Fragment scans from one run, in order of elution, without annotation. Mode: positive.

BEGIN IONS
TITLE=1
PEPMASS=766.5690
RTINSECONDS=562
184.072 999
86.096 160
135.080 139
214.907 135
457.227 135
185.074 128
289.243 124
763.656 124
383.170 116
570.449 114
624.520 114
627.519 114
145.998 111
177.089 111
261.060 111
376.974 111
164.007 109
704.357 109
189.013 107
323.259 105
111.904 103
254.961 103
385.267 103
480.020 103
265.278 101
628.580 101
684.010 101
449.330 99
END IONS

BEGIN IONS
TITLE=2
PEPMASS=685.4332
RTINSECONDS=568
685.435 999
184.074 136
295.911 79
178.111 76
597.910 75
226.946 72
177.113 70
204.084 70
349.017 68
233.181 67
526.237 67
669.160 65
500.948 62
656.463 62
556.623 61
675.329 61
186.072 60
397.017 60
487.281 60
655.419 60
137.130 59
265.252 59
373.274 59
166.107 57
546.525 57
551.368 57
499.845 56
127.043 55
END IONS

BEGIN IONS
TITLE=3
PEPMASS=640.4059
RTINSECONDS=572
640.407 999
200.131 152
87.044 146
329.057 138
280.853 136
329.176 136
145.084 134
326.810 126
258.168 118
259.168 118
505.353 118
204.135 116
305.202 116
623.621 114
277.969 112
578.391 112
115.074 110
160.113 110
435.180 108
638.542 108
262.167 106
486.009 106
443.258 104
524.797 104
330.157 100
429.740 100
597.468 100
149.959 97
END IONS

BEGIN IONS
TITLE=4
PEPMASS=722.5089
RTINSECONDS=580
685.435 999
184.073 313
686.439 130
663.462 99
359.258 87
552.332 82
495.262 67
585.518 59
135.117 58
607.388 54
579.527 51
262.189 50
360.258 50
123.083 49
203.131 49
685.354 49
719.480 48
75.968 45
125.003 45
173.131 44
185.079 44
403.784 44
255.156 43
609.457 43
129.054 43
135.080 43
175.106 43
197.136 42
END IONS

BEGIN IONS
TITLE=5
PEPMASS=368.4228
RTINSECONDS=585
368.422 999
324.325 261
325.327 246
184.074 161
176.154 116
122.076 106
350.333 100
96.087 99
173.057 99
121.107 97
202.027 92
288.865 92
307.055 92
109.114 90
366.389 90
280.294 85
328.195 78
138.063 74
184.171 73
235.101 71
324.368 66
285.308 64
183.187 59
123.112 52
366.682 50
329.242 42
237.034 40
END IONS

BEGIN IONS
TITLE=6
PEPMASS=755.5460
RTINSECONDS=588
184.073 999
175.131 446
244.165 207
664.448 178
215.144 172
233.170 167
361.267 154
663.455 151
614.558 149
613.548 133
274.188 123
186.125 119
113.152 117
342.766 117
588.893 114
293.012 112
753.572 112
331.728 111
117.090 109
685.525 109
611.540 107
314.210 106
262.846 104
316.201 104
574.484 103
603.389 103
261.173 101
691.022 101
END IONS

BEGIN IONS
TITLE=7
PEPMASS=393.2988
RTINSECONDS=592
149.023 999
150.026 193
150.047 117
377.314 97
391.150 95
183.113 93
121.026 92
164.920 88
148.948 87
174.995 85
191.175 84
264.269 82
151.030 79
189.163 77
257.115 77
167.164 69
390.415 69
153.086 66
393.298 64
288.200 61
233.191 56
346.271 56
282.224 53
206.123 50
END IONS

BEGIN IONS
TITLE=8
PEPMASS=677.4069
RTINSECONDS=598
551.324 999
607.386 942
677.403 703
495.260 627
663.449 393
663.496 237
496.264 208
232.108 168
122.936 161
186.070 161
664.457 159
550.403 156
608.383 156
663.388 151
397.969 149
481.803 149
291.224 147
180.876 144
117.089 142
249.861 140
424.965 137
244.156 135
338.335 133
480.264 133
342.762 130
439.200 130
117.107 128
229.068 125
END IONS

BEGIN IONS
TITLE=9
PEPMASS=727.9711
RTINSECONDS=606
685.435 999
686.439 315
687.444 134
200.117 99
727.970 97
364.259 56
184.073 53
87.046 46
END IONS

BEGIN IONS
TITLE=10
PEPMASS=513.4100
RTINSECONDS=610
513.412 999
124.120 138
226.955 136
295.682 136
225.222 116
427.793 113
176.069 105
408.784 101
162.013 99
336.804 99
420.388 99
183.999 97
363.778 95
426.791 93
285.120 91
104.015 89
81.068 87
407.310 87
145.061 85
167.921 85
256.261 85
473.267 85
497.156 85
325.809 83
373.174 83
475.267 83
410.877 81
459.027 81
END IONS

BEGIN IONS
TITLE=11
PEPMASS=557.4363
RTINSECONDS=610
557.436 999
87.043 152
319.151 152
334.161 138
478.301 127
205.056 125
554.861 125
245.042 116
139.111 112
299.292 110
389.343 104
88.042 102
233.099 102
284.858 102
508.388 102
515.327 102
336.892 99
411.259 93
271.249 89
284.811 89
355.191 89
184.884 85
555.386 83
234.826 80
515.408 78
521.106 78
517.369 76
298.265 72
END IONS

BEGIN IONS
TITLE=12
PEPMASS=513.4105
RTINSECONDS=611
513.411 999
93.091 164
202.882 152
381.791 152
295.146 147
428.962 147
415.803 137
318.803 135
167.010 132
364.789 132
342.796 130
444.817 125
184.886 120
221.970 120
266.977 120
511.423 120
232.899 118
469.310 118
391.209 116
406.781 116
192.014 113
354.816 113
283.277 108
471.371 108
255.089 106
261.134 106
299.151 104
511.373 101
END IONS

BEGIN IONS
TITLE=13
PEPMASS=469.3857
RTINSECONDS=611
469.384 999
239.157 124
154.085 119
353.346 119
135.001 118
200.865 114
176.064 112
242.154 99
449.381 93
467.813 92
113.000 88
217.175 86
310.125 86
165.125 83
307.021 83
420.339 80
332.858 74
395.779 74
417.390 73
436.131 73
281.113 71
302.005 71
231.987 67
427.255 67
216.098 66
466.498 64
253.124 60
298.251 60
END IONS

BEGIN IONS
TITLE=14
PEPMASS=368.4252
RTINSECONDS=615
368.425 999
324.330 122
111.119 81
183.185 79
109.102 75
140.956 68
184.185 62
184.904 60
278.119 58
244.885 57
348.380 54
179.063 53
282.138 53
303.264 52
268.263 49
226.118 47
349.312 47
END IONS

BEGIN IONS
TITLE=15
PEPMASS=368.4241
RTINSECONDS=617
368.423 999
324.325 226
325.321 183
326.329 100
183.188 99
325.741 93
185.168 78
264.275 77
292.349 77
137.128 71
173.141 71
351.216 68
354.895 66
253.801 64
95.081 63
349.326 60
338.265 59
324.386 47
366.002 47
END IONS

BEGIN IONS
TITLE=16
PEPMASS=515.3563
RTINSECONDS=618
515.358 999
513.414 558
336.801 224
176.067 160
134.015 150
430.235 150
181.077 146
349.241 143
405.055 136
411.288 132
170.966 130
346.982 127
283.260 125
349.285 125
250.172 123
381.791 120
513.308 120
252.874 118
203.903 113
279.190 113
93.070 111
395.360 111
140.962 106
191.019 106
228.245 106
426.799 106
410.788 104
469.327 102
END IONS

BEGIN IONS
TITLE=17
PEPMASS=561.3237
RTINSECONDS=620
559.382 999
561.320 530
515.325 343
310.306 224
164.928 202
559.516 202
361.267 165
225.117 153
254.286 153
286.834 151
525.161 146
184.889 141
515.377 141
514.326 139
186.890 134
284.781 134
180.112 131
226.040 131
299.295 131
297.075 129
545.164 129
226.952 126
274.105 126
558.447 122
225.066 119
421.236 119
393.232 114
484.438 112
END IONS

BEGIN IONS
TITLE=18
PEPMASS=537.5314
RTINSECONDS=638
282.276 999
299.300 237
283.277 231
300.293 197
281.292 174
226.886 113
210.051 102
113.091 101
242.278 101
521.473 101
320.790 98
191.062 96
535.424 95
284.823 93
309.163 93
371.163 93
490.397 93
373.189 92
236.927 90
288.817 89
365.967 89
229.116 87
497.275 87
167.125 86
193.079 86
240.264 86
499.286 86
535.281 81
END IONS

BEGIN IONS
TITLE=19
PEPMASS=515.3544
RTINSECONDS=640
515.347 999
513.377 192
157.146 161
172.075 148
192.028 148
268.825 148
107.965 141
512.910 139
291.054 133
471.316 133
283.256 130
332.929 130
399.238 128
184.889 126
181.944 119
90.976 117
250.880 117
318.792 117
355.246 117
447.255 117
499.431 115
176.066 113
227.884 110
273.805 110
284.140 108
513.086 108
369.271 106
373.239 106
END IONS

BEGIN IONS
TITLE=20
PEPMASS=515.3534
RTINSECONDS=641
515.351 999
469.317 172
444.246 144
393.082 142
386.399 139
513.415 137
184.889 132
242.841 130
389.919 125
283.259 123
469.370 123
427.739 118
470.408 118
307.797 111
455.350 111
134.999 106
176.064 106
341.273 106
356.345 106
372.161 106
413.301 102
133.086 94
117.960 92
271.124 92
280.859 90
281.993 90
427.797 90
473.271 90
END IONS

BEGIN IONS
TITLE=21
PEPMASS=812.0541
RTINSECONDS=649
87.044 999
229.142 806
175.130 746
261.163 659
403.772 493
493.317 466
99.080 446
201.125 440
88.051 433
203.123 433
533.322 426
562.520 426
258.171 420
316.211 420
371.774 413
179.795 406
206.897 406
313.206 406
457.273 400
515.355 400
728.481 393
284.708 386
295.857 380
510.690 380
296.185 373
262.176 360
145.080 353
785.510 353
END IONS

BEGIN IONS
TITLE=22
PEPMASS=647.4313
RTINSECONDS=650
647.435 999
645.481 155
206.097 122
447.034 116
618.906 116
485.341 114
157.122 112
336.798 112
352.798 112
644.465 110
538.323 108
545.676 108
278.235 106
384.726 106
315.012 104
371.235 104
476.899 102
205.935 100
234.017 100
284.815 100
386.774 96
402.727 96
446.983 96
628.981 96
544.938 92
600.602 92
621.882 92
244.045 90
END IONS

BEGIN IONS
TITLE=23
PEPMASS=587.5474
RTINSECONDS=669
587.547 999
415.030 135
259.124 107
583.490 105
585.524 105
130.158 99
233.027 96
391.898 96
105.068 95
554.857 92
585.469 90
368.829 89
157.119 84
421.237 84
500.326 84
429.271 83
438.280 80
503.675 80
200.958 78
364.919 77
303.153 75
371.238 74
491.182 74
99.080 72
242.913 72
486.247 72
523.005 72
335.143 71
END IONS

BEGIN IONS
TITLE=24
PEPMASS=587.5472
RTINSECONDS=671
587.547 999
216.921 115
48.951 86
466.297 60
349.850 58
115.081 58
242.284 54
470.435 51
260.075 50
324.898 50
473.277 50
528.447 47
386.916 47
422.866 47
322.313 45
402.718 45
460.767 44
338.068 43
249.868 42
158.963 41
469.944 41
197.968 40
447.286 40
472.101 40
479.672 40
585.402 38
END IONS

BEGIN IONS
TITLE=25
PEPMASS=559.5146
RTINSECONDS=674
559.516 999
184.884 311
557.436 300
515.310 292
434.206 239
186.890 232
287.205 224
322.131 220
487.400 220
205.042 216
284.808 213
475.514 213
226.948 209
83.083 205
176.065 205
557.386 205
300.886 186
158.958 175
280.843 175
468.225 171
489.355 171
376.924 167
382.401 167
511.373 167
511.746 167
513.393 167
421.220 163
423.099 163
END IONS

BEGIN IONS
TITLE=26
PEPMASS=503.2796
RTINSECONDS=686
503.281 999
457.276 323
176.064 162
85.066 155
184.896 150
254.882 140
208.937 133
232.999 131
243.132 131
309.089 128
267.978 126
437.203 124
256.805 121
411.267 121
434.003 121
444.393 119
455.308 117
140.048 107
252.873 105
349.920 105
253.870 102
261.146 102
339.139 100
371.157 100
385.177 100
446.247 97
457.367 95
162.045 93
END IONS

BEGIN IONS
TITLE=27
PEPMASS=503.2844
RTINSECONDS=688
503.282 999
346.876 129
208.035 124
181.064 122
307.197 122
355.065 120
74.043 118
160.034 118
351.997 118
295.195 116
501.331 116
231.069 114
418.982 114
463.830 110
167.842 108
146.913 106
134.018 104
140.970 100
357.185 100
365.198 100
501.366 100
324.900 97
434.089 95
448.419 95
201.075 93
350.194 93
399.265 93
174.954 91
END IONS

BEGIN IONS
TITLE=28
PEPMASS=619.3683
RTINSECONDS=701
619.361 999
202.157 186
218.154 184
172.033 173
163.003 170
616.575 161
218.924 159
617.526 154
438.192 150
435.014 147
336.990 134
122.982 127
184.889 124
617.408 124
134.019 122
318.952 122
321.118 122
453.300 122
612.217 122
617.847 122
135.006 120
356.353 120
217.145 117
301.183 117
226.946 115
245.126 113
415.997 110
617.475 110
END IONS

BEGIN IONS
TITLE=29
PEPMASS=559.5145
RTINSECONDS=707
559.516 999
90.973 177
277.181 155
284.814 138
446.159 125
233.913 118
471.064 118
414.325 116
84.099 114
203.043 114
335.117 114
176.064 112
493.219 110
326.868 105
409.302 105
554.786 103
355.041 101
158.966 99
421.225 99
298.035 97
480.377 97
538.330 97
289.101 95
353.798 93
391.102 93
302.298 90
473.284 90
261.069 88
END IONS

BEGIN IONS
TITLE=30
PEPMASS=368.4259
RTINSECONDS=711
368.425 999
324.325 276
325.330 136
183.185 120
90.974 98
124.134 98
325.360 98
321.144 90
174.021 81
135.004 80
211.151 80
217.067 74
276.150 72
349.346 68
137.070 65
309.199 65
327.229 65
366.408 65
248.996 64
105.089 59
326.323 59
174.050 56
364.905 53
352.407 50
185.174 46
END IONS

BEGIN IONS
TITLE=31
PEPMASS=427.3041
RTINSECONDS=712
427.305 999
158.965 311
290.961 141
90.969 123
295.205 114
244.844 108
340.038 106
184.888 105
226.957 103
425.360 100
90.982 98
425.406 98
365.322 96
386.159 93
371.243 90
203.021 88
232.891 87
220.953 85
341.976 85
302.825 80
381.252 80
425.258 80
134.951 78
304.988 78
317.139 78
193.005 77
226.989 75
190.909 74
END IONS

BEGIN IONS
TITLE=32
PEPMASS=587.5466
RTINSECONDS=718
587.549 999
216.923 286
148.939 185
158.961 181
226.956 154
310.325 148
204.892 127
160.977 115
284.949 115
584.192 109
176.066 107
368.997 107
197.918 105
404.972 105
90.973 103
120.980 103
173.078 101
322.303 99
565.873 99
241.005 97
179.068 95
585.297 95
200.919 92
219.057 92
222.978 92
251.004 92
461.310 92
213.050 90
END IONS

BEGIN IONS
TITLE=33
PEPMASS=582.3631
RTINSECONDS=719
582.369 999
357.165 200
209.139 197
580.718 180
328.247 178
216.924 169
218.917 166
368.764 166
269.269 161
382.876 161
248.863 158
314.069 153
515.261 147
184.901 144
242.281 144
287.168 139
579.400 139
343.768 136
338.822 133
391.312 130
412.083 130
417.955 130
261.170 128
579.489 128
579.435 125
170.128 122
538.544 122
380.996 119
END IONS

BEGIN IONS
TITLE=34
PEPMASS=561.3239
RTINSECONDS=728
559.515 999
561.321 712
559.385 485
158.965 323
515.316 233
427.157 181
74.982 146
322.959 144
457.276 139
228.131 131
501.545 131
357.249 129
346.708 127
558.436 123
119.961 119
162.994 119
384.920 117
222.966 114
226.942 112
284.825 112
328.023 112
90.976 110
143.971 110
371.155 108
179.984 104
120.985 102
254.235 102
269.954 102
END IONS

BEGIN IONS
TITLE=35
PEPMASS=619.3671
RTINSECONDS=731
619.366 999
158.966 285
617.464 258
218.919 210
344.189 166
182.944 162
515.365 150
617.378 150
176.070 147
415.047 147
584.889 142
382.138 140
264.871 138
304.991 135
451.273 135
131.031 130
216.921 130
591.354 130
597.344 130
344.233 128
575.524 128
162.044 125
172.977 125
242.288 125
488.330 125
515.988 125
318.979 123
594.418 116
END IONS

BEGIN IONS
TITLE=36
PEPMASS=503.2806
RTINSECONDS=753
503.279 999
399.227 155
184.885 134
90.979 132
459.298 127
216.925 126
457.273 102
501.333 100
132.003 98
253.870 98
437.234 98
147.114 97
329.784 92
339.072 92
242.274 90
267.051 89
134.026 85
242.110 85
398.023 85
413.256 84
239.060 82
440.962 82
168.069 77
400.235 77
234.996 76
284.807 76
162.055 72
408.140 72
END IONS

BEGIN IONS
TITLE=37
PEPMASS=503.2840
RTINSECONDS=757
503.279 999
457.278 353
296.994 257
176.067 207
457.366 182
501.311 171
125.097 149
313.721 149
437.192 146
90.972 135
242.845 133
460.257 133
301.195 128
184.980 124
322.264 124
400.238 124
461.303 124
182.898 122
368.994 122
415.236 122
501.341 119
139.950 117
411.268 117
228.949 112
389.153 112
321.872 110
457.217 108
278.179 103
END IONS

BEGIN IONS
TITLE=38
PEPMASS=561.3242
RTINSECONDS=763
559.517 999
559.382 825
561.325 691
515.315 229
176.062 214
90.977 187
162.991 174
66.908 171
121.993 169
281.294 169
514.453 163
172.982 161
559.277 158
381.011 153
427.149 150
516.320 150
379.197 148
507.833 145
558.502 145
358.146 142
503.256 142
160.046 140
342.189 140
377.226 140
442.535 137
517.307 134
200.973 132
357.048 132
END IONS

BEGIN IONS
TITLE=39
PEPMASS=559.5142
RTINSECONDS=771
559.512 999
226.948 334
323.191 172
216.925 160
298.972 152
218.918 147
82.946 137
167.154 137
295.009 135
515.311 135
162.053 133
288.991 133
507.850 133
107.087 130
557.420 128
90.976 123
170.052 123
240.964 120
190.919 118
517.436 118
107.967 115
160.038 115
457.269 115
150.937 113
312.039 113
191.128 110
161.015 108
246.782 108
END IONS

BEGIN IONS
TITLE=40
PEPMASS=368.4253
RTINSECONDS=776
368.425 999
324.328 412
325.330 107
182.114 99
77.035 89
90.977 89
352.391 86
311.135 84
109.098 79
183.180 77
143.090 75
284.282 68
162.999 65
95.087 62
151.150 62
111.102 61
166.161 59
187.197 55
186.909 54
268.836 54
303.365 54
123.108 53
87.921 52
302.185 52
213.012 48
350.349 46
270.128 45
123.042 41
END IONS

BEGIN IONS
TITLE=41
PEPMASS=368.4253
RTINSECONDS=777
368.425 999
324.327 216
325.329 158
145.066 70
213.122 70
198.999 61
82.946 60
184.891 56
322.306 55
181.048 51
184.987 49
158.964 48
349.308 47
260.207 39
269.110 37
353.175 34
183.188 30
146.995 28
END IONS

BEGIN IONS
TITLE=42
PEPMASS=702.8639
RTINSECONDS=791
226.952 999
158.965 290
362.926 185
158.988 160
339.288 117
294.938 114
430.915 113
107.083 94
159.968 78
184.075 78
226.983 76
227.948 76
125.001 75
167.054 75
701.066 74
447.904 73
165.015 71
200.952 70
340.903 70
265.266 69
316.201 68
174.948 66
337.279 65
533.312 65
700.918 65
185.071 64
380.984 64
218.916 63
END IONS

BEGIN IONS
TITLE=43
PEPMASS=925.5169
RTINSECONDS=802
922.000 999
337.272 604
338.274 402
923.011 320
337.334 215
337.213 185
90.978 167
473.272 165
273.017 162
854.695 160
204.104 150
648.442 150
767.067 150
236.906 137
555.794 132
732.640 132
339.271 130
858.505 130
155.011 127
298.856 127
516.719 127
835.860 125
455.750 120
481.874 117
523.705 117
923.213 115
182.071 112
709.607 110
END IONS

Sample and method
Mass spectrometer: maXis
Preparation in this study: Frozen duodenum extracted with methanol-water (7:3); reverse-phase C18 LC-MS on a Bruker maXis impact HD, electrospray positive mode.
Sample: method: C18 reverse phase, ESI positive, maXis impact HD; run type: pooled QC
Project: GF vs. SPF Mouse Duodenum
